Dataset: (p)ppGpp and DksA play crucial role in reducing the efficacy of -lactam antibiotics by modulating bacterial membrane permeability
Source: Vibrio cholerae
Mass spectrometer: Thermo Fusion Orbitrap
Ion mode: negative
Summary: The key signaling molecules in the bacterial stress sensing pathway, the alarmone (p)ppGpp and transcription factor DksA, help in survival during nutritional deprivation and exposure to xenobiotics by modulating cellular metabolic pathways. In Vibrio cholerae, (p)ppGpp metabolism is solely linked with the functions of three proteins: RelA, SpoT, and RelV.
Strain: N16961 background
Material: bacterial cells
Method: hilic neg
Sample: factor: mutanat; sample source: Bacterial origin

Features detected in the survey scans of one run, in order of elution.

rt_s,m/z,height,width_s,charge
331,240.952,9.3e3,27,-
331,337.055,9.2e3,14,-
331,198.075,8.8e3,12,-
331,143.915,8.1e3,36,-
331,313.010,7.9e3,7,-
331,401.865,7.6e3,9,-
331,329.929,7.6e3,11,-
331,230.924,6.7e3,21,-
331,509.663,6.4e3,23,-
331,222.062,6.3e3,12,-
331,499.650,6.3e3,16,-
331,110.025,6.2e3,90,-
331,306.853,5.7e3,14,-
333,360.130,3.3e4,9,-
333,278.044,3.0e4,12,-
333,264.028,1.3e4,14,-
333,244.130,9.5e3,12,-
333,213.125,9.4e3,16,-
333,216.051,8.7e3,14,-
333,967.519,8.0e3,25,-
333,262.070,7.2e3,7,-
333,431.215,6.9e3,9,-
333,218.023,6.9e3,9,-
333,238.025,6.2e3,11,-
333,195.051,5.5e3,12,-
333,526.797,5.5e3,9,-
333,382.886,5.4e3,30,-
333,300.965,5.1e3,27,-
333,216.908,5.1e3,28,-
335,234.976,3.2e4,55,-
335,85.029,2.4e4,28,-
335,103.040,2.1e4,9,-
335,468.838,2.0e4,9,-
335,212.033,1.4e4,12,-
335,143.978,1.3e4,50,-
335,466.841,1.2e4,12,-
335,258.918,1.2e4,11,-
335,542.771,8.9e3,9,-
335,158.046,7.7e3,7,-
335,338.929,7.7e3,18,-
